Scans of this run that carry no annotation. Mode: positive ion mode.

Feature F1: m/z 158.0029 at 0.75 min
97.0071 20
102.0911 2
106.9915 19
125.0021 100
130.0078 3
143.0123 3
147.9893 2
148.0186 5
153.0129 3
158.0022 7

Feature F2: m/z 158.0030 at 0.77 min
78.9974 2
97.0071 16
102.0916 3
106.9914 17
125.0021 100
130.0085 4
143.0131 2
148.0180 5
158.0023 8

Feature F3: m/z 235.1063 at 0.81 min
111.0533 16
113.9632 3
131.9740 5
151.0387 47
154.9901 1
211.9308 1
229.9287 2
235.1055 100

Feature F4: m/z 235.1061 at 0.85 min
111.0533 16
113.9634 4
131.9740 5
151.0387 46
207.0537 1
229.9270 2
235.1056 100

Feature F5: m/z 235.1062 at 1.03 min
111.0534 16
113.9632 3
131.9739 4
151.0388 47
207.0542 3
229.9282 2
235.1058 100

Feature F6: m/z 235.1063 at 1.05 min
111.0533 16
113.9636 2
131.9738 5
151.0387 46
207.0548 2
229.9279 1
235.1057 100

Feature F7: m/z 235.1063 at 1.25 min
111.0533 17
113.9633 2
131.9738 3
151.0388 46
207.0532 1
229.9268 1
235.1057 100

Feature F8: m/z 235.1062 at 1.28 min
111.0533 16
113.9632 2
131.9733 3
151.0386 44
207.0527 1
229.9281 1
235.1055 100

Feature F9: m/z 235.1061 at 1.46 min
111.0533 15
113.9634 2
131.9741 3
151.0387 47
229.9283 2
235.1057 100

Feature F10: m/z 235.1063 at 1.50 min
111.0532 16
113.9633 2
131.9738 3
151.0387 46
207.0532 1
229.9271 2
235.1056 100

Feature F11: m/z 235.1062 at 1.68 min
111.0533 17
113.9629 2
131.9733 2
151.0387 46
207.0527 1
229.9260 1
235.1058 100

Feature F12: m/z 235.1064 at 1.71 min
111.0533 16
131.9739 2
151.0387 47
207.0539 1
229.9258 2
235.1058 100

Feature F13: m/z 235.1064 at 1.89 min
111.0534 15
113.9643 1
131.9743 1
151.0388 46
207.0548 1
229.9272 2
235.1059 100

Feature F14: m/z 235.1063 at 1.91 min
111.0532 16
131.9737 1
151.0387 48
229.9266 2
235.1057 100

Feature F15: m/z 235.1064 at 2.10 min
111.0532 16
113.9635 2
131.9737 2
151.0387 47
207.0303 1
207.0527 1
229.9263 2
235.1057 100

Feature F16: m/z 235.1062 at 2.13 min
111.0532 18
113.9634 1
131.9739 2
151.0386 46
207.0307 1
229.9269 2
235.1056 100

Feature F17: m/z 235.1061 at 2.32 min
111.0531 16
113.9632 1
131.9739 2
151.0385 43
214.9305 1
229.9261 2
235.1055 100

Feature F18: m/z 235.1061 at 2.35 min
111.0533 17
131.9738 2
151.0387 42
211.9249 1
235.1058 100

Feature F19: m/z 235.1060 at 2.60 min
111.0533 16
113.9631 1
131.9738 1
151.0387 48
229.9272 2
235.1057 100

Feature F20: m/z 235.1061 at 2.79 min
111.0532 16
131.9737 1
151.0386 48
229.9274 2
235.1057 100

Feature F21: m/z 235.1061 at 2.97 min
111.0532 18
113.9637 1
131.9735 1
151.0386 48
205.2384 1
207.0540 2
229.9271 1
235.1056 100

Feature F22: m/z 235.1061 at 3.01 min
111.0534 16
131.9735 2
151.0387 46
179.1052 1
229.9270 2
235.1057 100

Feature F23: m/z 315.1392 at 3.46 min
127.1308 8
149.1127 5
154.1083 3
170.0855 7
171.1205 32
193.1024 100
315.1395 68

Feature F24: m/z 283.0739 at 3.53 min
86.1017 3
130.9397 3
143.8548 3
155.0184 3
166.1480 3
171.0820 3
171.9540 5
180.1883 3
209.0792 3
238.2268 3
242.0474 13
253.7156 3
260.0572 100
283.0723 4

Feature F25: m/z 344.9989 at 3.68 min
220.9881 3
232.9876 6
250.9997 6
298.9668 2
303.9711 7
316.9770 4
321.9824 100
339.9935 33
344.9997 7

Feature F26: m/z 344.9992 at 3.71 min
232.9894 7
250.9998 8
298.9657 2
303.9707 8
316.9766 3
321.9822 100
339.9935 41
344.9991 7

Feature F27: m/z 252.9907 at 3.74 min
58.0028 5
86.8737 4
87.9745 4
95.9949 4
117.0719 5
142.0949 4
142.9531 4
188.8945 5
235.0670 5
252.9903 100

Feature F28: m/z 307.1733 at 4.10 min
185.1363 100
186.1397 8
307.1730 75

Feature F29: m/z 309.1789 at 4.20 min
85.0837 1
185.1362 29
186.1397 34
187.1419 34
277.1537 2
309.1787 100

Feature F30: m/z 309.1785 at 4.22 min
85.0840 1
185.1361 27
186.1395 32
187.1417 33
277.1524 1
309.1783 100

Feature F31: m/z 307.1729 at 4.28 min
185.1363 100
186.1396 7
307.1729 83

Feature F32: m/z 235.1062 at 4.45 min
111.0533 17
117.0268 1
151.0389 45
156.8823 1
207.0530 1
235.1061 100

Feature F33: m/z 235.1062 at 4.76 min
111.0533 22
111.1002 1
151.0387 64
207.0546 2
235.1058 100

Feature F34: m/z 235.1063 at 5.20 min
58.0073 1
111.0533 17
151.0387 49
235.1059 100

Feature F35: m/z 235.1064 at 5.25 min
56.0183 1
111.0533 16
133.9500 1
151.0387 45
168.0117 1
229.9310 1
235.1059 100

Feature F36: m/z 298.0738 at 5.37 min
57.9129 4
117.0140 5
127.1718 5
147.8248 4
186.7772 4
198.8739 4
207.1364 4
208.1165 5
216.2161 5
239.0375 5
253.0100 5
253.1622 5
257.0474 11
275.0574 100
293.0672 17
298.0742 9

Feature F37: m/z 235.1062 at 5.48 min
51.9784 1
111.0533 17
115.0500 1
151.0388 46
155.0677 1
173.8508 1
202.9975 1
235.1059 100

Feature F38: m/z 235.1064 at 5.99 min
111.0533 18
146.1062 1
151.0388 51
162.1127 1
207.0533 2
229.9261 2
235.1059 100

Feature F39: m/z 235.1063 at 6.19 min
63.0083 1
81.9593 1
85.0819 1
103.9236 1
111.0531 18
113.8631 1
115.1190 1
117.0882 1
117.9554 1
126.1051 1
151.0386 47
228.7493 1
235.1049 100

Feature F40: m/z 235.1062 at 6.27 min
66.9791 1
80.8880 1
95.1265 1
111.0533 15
151.0388 44
235.1060 100

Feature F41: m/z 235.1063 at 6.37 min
66.0916 1
111.0534 17
138.8836 1
151.0389 51
156.9122 1
193.9116 1
199.8093 1
207.0531 2
218.0791 1
235.1064 100

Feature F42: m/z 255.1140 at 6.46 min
65.9748 4
88.0161 4
90.0353 3
98.9255 3
100.0753 32
103.8946 4
113.9096 4
116.0524 25
116.1242 4
165.9229 3
184.0959 5
187.2413 4
216.9533 3
255.1143 100

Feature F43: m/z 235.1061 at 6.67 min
85.9545 1
108.9790 1
109.9095 1
111.0532 15
115.8597 1
151.0386 45
207.0525 1
235.1057 100

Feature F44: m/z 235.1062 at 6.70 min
80.8718 1
80.9298 1
95.1081 1
111.0533 16
111.0828 1
135.1699 1
151.0387 48
229.9267 2
235.1058 100

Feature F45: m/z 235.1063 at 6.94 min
68.9831 1
73.9030 1
78.8823 1
104.0896 1
109.1104 1
111.0533 16
112.0077 1
124.9541 1
151.0387 42
153.9200 1
159.8129 1
170.0296 1
183.9313 1
220.8644 2
235.1058 100

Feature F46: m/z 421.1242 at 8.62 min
53.9367 4
68.0293 5
120.1429 6
150.9017 5
156.1413 5
171.9938 5
208.9666 6
267.9819 6
294.9359 6
296.2719 5
329.2039 5
350.6623 5
355.0662 6
368.6860 5
375.0909 33
393.1015 100
398.1086 73
416.1177 56
421.1219 10

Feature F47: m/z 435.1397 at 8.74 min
273.7012 2
284.9872 5
302.9987 5
327.0339 4
369.0802 7
371.0998 3
389.1066 19
394.1121 10
407.1178 64
412.1231 100
430.1342 78
435.1395 11

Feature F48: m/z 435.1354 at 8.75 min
62.9042 3
63.9153 3
76.0486 3
79.9487 3
83.9538 3
110.9091 2
135.9685 3
196.8166 3
270.9699 5
288.9811 8
289.2129 4
341.0489 4
353.0826 5
369.0794 7
371.0977 4
389.1058 18
394.1112 12
407.1183 65
412.1237 100
430.1342 73
435.1400 12

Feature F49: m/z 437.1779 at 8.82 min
70.0356 5
75.9470 6
96.8565 4
138.0530 5
205.0512 5
210.1844 13
218.0598 6
219.0684 9
227.2112 8
232.0757 13
233.0828 8
246.0925 9
247.0981 10
248.8447 5
259.2068 5
325.0446 7
334.1643 19
337.1380 8
391.1106 11
409.1168 44
414.1229 53
432.1330 100

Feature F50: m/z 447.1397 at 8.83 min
65.9318 4
65.9726 5
103.8963 4
116.0177 5
144.8963 4
182.8414 5
271.0603 6
353.1814 5
359.2528 10
401.1060 17
402.6708 5
406.1118 9
419.1186 49
424.1229 100
442.1334 83

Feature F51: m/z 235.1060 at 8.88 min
111.0534 21
151.0389 55
152.0422 2
235.1059 100

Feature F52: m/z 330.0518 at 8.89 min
289.0237 5
307.0353 92
325.0458 100
330.0511 18

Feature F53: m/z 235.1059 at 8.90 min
111.0534 17
151.0389 45
235.1059 100

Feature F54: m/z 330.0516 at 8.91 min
289.0237 5
307.0352 69
325.0458 100
330.0512 15

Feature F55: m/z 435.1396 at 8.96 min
351.0713 3
367.0649 2
369.0813 9
371.0955 2
389.1073 31
394.1114 9
407.1182 100
412.1233 88
430.1341 60
435.1394 10

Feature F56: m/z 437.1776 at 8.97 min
205.0518 3
218.0598 15
219.0674 30
231.0681 8
232.0752 32
233.0831 22
246.0914 8
273.1151 4
274.1225 8
275.1305 3
299.0233 6
311.0240 8
313.0401 6
334.1675 11
353.0706 7
391.1065 8
396.1104 8
408.1218 6
409.1175 48
414.1225 47
427.1284 3
432.1337 100

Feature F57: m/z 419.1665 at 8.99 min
54.0594 3
60.0695 3
72.9016 3
129.1301 3
218.8102 3
288.7511 3
304.8701 3
337.1174 5
391.1453 100
409.1562 56
414.1592 7

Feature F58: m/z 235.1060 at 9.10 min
111.0533 16
151.0388 47
235.1057 100

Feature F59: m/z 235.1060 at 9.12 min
111.0533 17
151.0388 44
235.1058 100

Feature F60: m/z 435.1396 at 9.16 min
60.9168 3
72.9141 2
78.0177 2
88.0792 2
134.9288 2
137.0580 3
169.0091 3
223.9386 2
231.8477 3
235.9883 2
304.1584 3
369.0817 18
389.1067 25
407.1175 100
412.1225 30
430.1340 22

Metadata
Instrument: LTQ Orbitrap Elite
Method: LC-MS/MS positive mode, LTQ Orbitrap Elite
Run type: blank
Title: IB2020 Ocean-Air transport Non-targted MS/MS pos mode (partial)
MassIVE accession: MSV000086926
